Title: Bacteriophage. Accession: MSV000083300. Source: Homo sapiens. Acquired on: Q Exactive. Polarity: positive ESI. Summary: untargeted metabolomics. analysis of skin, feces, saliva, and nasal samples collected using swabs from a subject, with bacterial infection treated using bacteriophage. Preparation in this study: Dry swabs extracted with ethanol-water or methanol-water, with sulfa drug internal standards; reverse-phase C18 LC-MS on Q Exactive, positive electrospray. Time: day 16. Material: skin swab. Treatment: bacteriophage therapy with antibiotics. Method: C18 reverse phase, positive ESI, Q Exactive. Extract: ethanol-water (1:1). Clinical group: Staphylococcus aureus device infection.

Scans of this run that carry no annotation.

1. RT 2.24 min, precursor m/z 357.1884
| peak_mz | RA |
| :--- | :--- |
| 70.0653 | 335 |
| 112.0871 | 327 |
| 241.1053 | 350 |
| 283.1515 | 1191 |
| 339.1783 | 692 |
| 357.1884 | 10000 |

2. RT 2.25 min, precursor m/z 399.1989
| peak_mz | RA |
| :--- | :--- |
| 52.9160 | 398 |
| 70.0655 | 944 |
| 112.0869 | 759 |
| 128.9814 | 451 |
| 247.1358 | 449 |
| 381.1898 | 1389 |
| 399.1969 | 10000 |

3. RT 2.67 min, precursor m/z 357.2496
| peak_mz | RA |
| :--- | :--- |
| 70.0655 | 10000 |
| 112.0870 | 6328 |
| 357.2504 | 2312 |

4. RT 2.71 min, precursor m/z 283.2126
| peak_mz | RA |
| :--- | :--- |
| 70.0654 | 10000 |
| 112.0868 | 6587 |
| 283.2127 | 1589 |

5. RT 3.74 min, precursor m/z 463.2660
| peak_mz | RA |
| :--- | :--- |
| 71.0496 | 862 |
| 95.0855 | 884 |
| 99.0442 | 930 |
| 107.0856 | 963 |
| 109.0646 | 1148 |
| 125.0964 | 889 |
| 163.1120 | 1138 |
| 209.1164 | 1003 |
| 347.1804 | 1282 |
| 463.2714 | 10000 |

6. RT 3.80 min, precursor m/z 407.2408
| peak_mz | RA |
| :--- | :--- |
| 81.0700 | 921 |
| 93.0697 | 1152 |
| 107.0858 | 1000 |
| 121.1010 | 901 |
| 125.0962 | 1141 |
| 149.0964 | 1015 |
| 153.0914 | 845 |
| 163.1118 | 1210 |
| 265.1420 | 1185 |
| 407.2461 | 10000 |

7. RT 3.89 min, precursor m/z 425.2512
| peak_mz | RA |
| :--- | :--- |
| 70.0654 | 1543 |
| 81.0701 | 1602 |
| 95.0856 | 1560 |
| 99.0443 | 1290 |
| 109.1010 | 1217 |
| 123.0805 | 1521 |
| 125.0961 | 1547 |
| 153.0910 | 1421 |
| 163.1116 | 1234 |
| 425.2528 | 10000 |

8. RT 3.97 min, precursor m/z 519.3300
| peak_mz | RA |
| :--- | :--- |
| 71.0495 | 903 |
| 89.0597 | 1078 |
| 93.0698 | 891 |
| 107.0858 | 1492 |
| 109.0649 | 875 |
| 121.1010 | 991 |
| 123.0805 | 1022 |
| 125.0960 | 1626 |
| 135.0803 | 1213 |
| 519.3278 | 10000 |

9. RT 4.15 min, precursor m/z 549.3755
| peak_mz | RA |
| :--- | :--- |
| 89.0597 | 1136 |
| 107.0855 | 689 |
| 123.0420 | 632 |
| 125.0964 | 486 |
| 149.0585 | 484 |
| 193.1201 | 551 |
| 207.0990 | 461 |
| 291.1556 | 612 |
| 333.1659 | 606 |
| 549.3790 | 10000 |

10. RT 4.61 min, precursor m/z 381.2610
| peak_mz | RA |
| :--- | :--- |
| 70.0656 | 205 |
| 81.0702 | 448 |
| 95.0859 | 245 |
| 105.0701 | 246 |
| 107.0859 | 271 |
| 119.0860 | 171 |
| 121.1014 | 220 |
| 133.1015 | 216 |
| 337.2373 | 344 |
| 381.2635 | 10000 |

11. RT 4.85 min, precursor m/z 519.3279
| peak_mz | RA |
| :--- | :--- |
| 81.0699 | 944 |
| 95.0856 | 967 |
| 97.1012 | 930 |
| 107.0855 | 1069 |
| 109.1012 | 800 |
| 125.0962 | 1285 |
| 149.0598 | 1333 |
| 197.0118 | 1093 |
| 317.1721 | 1320 |
| 519.3336 | 10000 |

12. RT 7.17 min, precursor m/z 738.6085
| peak_mz | RA |
| :--- | :--- |
| 55.0547 | 1069 |
| 73.0651 | 10000 |
| 145.1223 | 1497 |

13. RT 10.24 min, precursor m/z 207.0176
| peak_mz | RA |
| :--- | :--- |
| 115.9641 | 10000 |
| 116.9719 | 558 |
| 133.9746 | 4331 |
| 156.9907 | 706 |
| 165.9910 | 784 |
| 184.0016 | 1570 |
